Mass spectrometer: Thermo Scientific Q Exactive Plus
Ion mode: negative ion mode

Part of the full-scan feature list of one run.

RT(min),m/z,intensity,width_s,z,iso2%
1.27,289.140,1.2e5,10,-,-
1.27,274.093,1.1e5,8,-,-
1.27,171.030,1.1e5,2,-,-
1.27,231.051,1.1e5,3,-,-
1.27,253.093,1.1e5,4,-,-
1.27,217.119,1.1e5,6,-,-
1.27,862.231,1.1e5,5,-,-
1.27,193.108,1.1e5,3,-,-
1.27,127.051,1.1e5,2,-,-
1.27,950.758,1.1e5,3,-,-
1.27,633.475,1.0e5,3,-,-
1.27,437.177,1.0e5,3,-,-
1.27,287.088,1.0e5,3,-,-
1.27,132.067,1.0e5,3,-,-
1.27,100.040,1.0e5,8,-,-
1.27,276.073,1.0e5,4,-,-
1.27,220.029,9.8e4,4,-,-
1.27,277.093,9.8e4,3,-,-
1.27,567.863,9.8e4,5,-,-
1.27,453.173,9.8e4,4,-,-
1.27,281.088,9.8e4,3,-,-
1.27,340.090,9.7e4,4,-,-
1.27,528.349,9.7e4,3,-,-
1.27,262.039,9.6e4,3,-,-
1.27,300.120,9.6e4,2,-,-
1.27,305.088,9.5e4,3,-,-
1.27,275.077,9.3e4,4,-,-
1.27,264.055,9.3e4,4,-,-
1.27,98.025,9.2e4,3,-,-
1.27,371.119,9.1e4,3,-,-
1.27,205.072,8.6e4,4,-,-
1.27,316.115,8.6e4,3,-,-
1.27,298.104,8.6e4,3,-,-
1.27,263.077,8.4e4,4,-,-
1.27,758.506,8.3e4,3,3,-
1.27,235.082,8.3e4,3,-,-
1.27,721.156,8.3e4,4,3,-
1.27,289.104,8.0e4,3,-,-
1.27,259.094,7.8e4,3,-,-
1.27,278.088,7.5e4,3,-,-
